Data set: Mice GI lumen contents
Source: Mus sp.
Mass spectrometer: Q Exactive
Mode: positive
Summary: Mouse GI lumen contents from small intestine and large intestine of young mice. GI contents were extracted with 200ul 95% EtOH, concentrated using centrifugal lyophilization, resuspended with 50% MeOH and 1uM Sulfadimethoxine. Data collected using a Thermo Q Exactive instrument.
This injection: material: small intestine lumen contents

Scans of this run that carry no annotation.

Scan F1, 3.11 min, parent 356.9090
	peak 305.043 I=6
	peak 294.951 I=6
	peak 288.921 I=26
	peak 220.934 I=63
	peak 123.117 I=6
	peak 90.977 I=100
	peak 86.024 I=5

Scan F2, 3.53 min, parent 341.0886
	peak 341.088 I=15
	peak 178.051 I=8
	peak 177.048 I=100
	peak 165.048 I=4
	peak 134.080 I=2
	peak 133.076 I=28
	peak 91.890 I=2
	peak 90.977 I=13
	peak 80.948 I=3

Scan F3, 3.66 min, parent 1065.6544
	peak 1022.794 I=8
	peak 933.271 I=9
	peak 831.077 I=9
	peak 740.025 I=9
	peak 739.958 I=8
	peak 516.298 I=9
	peak 498.286 I=16
	peak 482.835 I=8
	peak 480.275 I=14
	peak 463.271 I=20
	peak 462.267 I=100
	peak 453.878 I=8
	peak 338.255 I=10
	peak 337.252 I=73
	peak 319.242 I=23
	peak 227.179 I=8
	peak 227.143 I=20
	peak 213.164 I=11
	peak 209.133 I=19
	peak 208.064 I=10
	peak 199.148 I=10
	peak 126.022 I=46

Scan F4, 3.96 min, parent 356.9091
	peak 314.354 I=4
	peak 288.922 I=29
	peak 220.934 I=63
	peak 97.896 I=4
	peak 91.891 I=7
	peak 90.977 I=100
	peak 86.073 I=4
	peak 80.948 I=4
	peak 74.046 I=3
	peak 65.944 I=3
	peak 59.069 I=3

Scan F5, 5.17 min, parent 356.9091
	peak 353.201 I=4
	peak 288.922 I=24
	peak 220.934 I=67
	peak 201.209 I=3
	peak 161.941 I=4
	peak 151.070 I=4
	peak 148.840 I=3
	peak 123.117 I=3
	peak 123.081 I=5
	peak 117.854 I=4
	peak 109.975 I=4
	peak 91.891 I=8
	peak 90.977 I=100
	peak 78.061 I=4
	peak 57.028 I=3

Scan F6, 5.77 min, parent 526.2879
	peak 526.289 I=28
	peak 467.240 I=3
	peak 466.238 I=23
	peak 465.235 I=99
	peak 341.305 I=7
	peak 339.289 I=11
	peak 185.990 I=7
	peak 185.077 I=4
	peak 184.073 I=8
	peak 176.993 I=2
	peak 167.980 I=100
	peak 142.948 I=3
	peak 124.938 I=25
	peak 109.101 I=3
	peak 104.107 I=7
	peak 88.076 I=2
	peak 88.039 I=3
	peak 83.085 I=3
	peak 62.982 I=16
	peak 57.070 I=2

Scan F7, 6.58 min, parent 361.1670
	peak 358.429 I=3
	peak 305.282 I=3
	peak 275.049 I=3
	peak 266.173 I=3
	peak 241.765 I=3
	peak 226.951 I=16
	peak 211.026 I=4
	peak 183.845 I=3
	peak 182.927 I=3
	peak 163.075 I=9
	peak 161.913 I=3
	peak 158.964 I=40
	peak 138.835 I=4
	peak 106.941 I=3
	peak 105.034 I=5
	peak 100.115 I=3
	peak 91.890 I=4
	peak 90.977 I=100
	peak 89.059 I=3
	peak 85.888 I=3
	peak 55.975 I=2

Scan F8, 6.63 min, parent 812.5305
	peak 186.078 I=3
	peak 185.077 I=14
	peak 184.073 I=100
	peak 125.000 I=5
	peak 86.096 I=13
	peak 60.081 I=3

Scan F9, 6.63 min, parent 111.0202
	peak 98.007 I=10
	peak 97.009 I=20
	peak 91.891 I=5
	peak 89.002 I=41
	peak 88.004 I=100
	peak 87.004 I=35
	peak 79.997 I=4
	peak 78.999 I=11
	peak 77.999 I=16
	peak 70.065 I=4
	peak 69.045 I=2
	peak 58.066 I=6

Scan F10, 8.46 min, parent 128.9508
	peak 113.964 I=81
	peak 112.967 I=3
	peak 111.968 I=6
	peak 96.009 I=2
	peak 87.004 I=100
	peak 86.006 I=7
	peak 77.999 I=66
	peak 77.001 I=4
	peak 68.994 I=2

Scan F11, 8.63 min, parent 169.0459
	peak 164.040 I=9
	peak 148.027 I=5
	peak 147.030 I=13
	peak 146.982 I=16
	peak 146.030 I=100
	peak 140.131 I=6
	peak 136.046 I=8
	peak 130.008 I=7
	peak 129.020 I=9
	peak 128.971 I=21
	peak 128.019 I=70
	peak 118.035 I=47
	peak 110.009 I=11
	peak 109.065 I=6
	peak 102.970 I=5
	peak 100.024 I=23
	peak 88.952 I=50
	peak 87.956 I=7
	peak 86.964 I=18
	peak 86.956 I=30
	peak 85.963 I=14
	peak 84.960 I=67
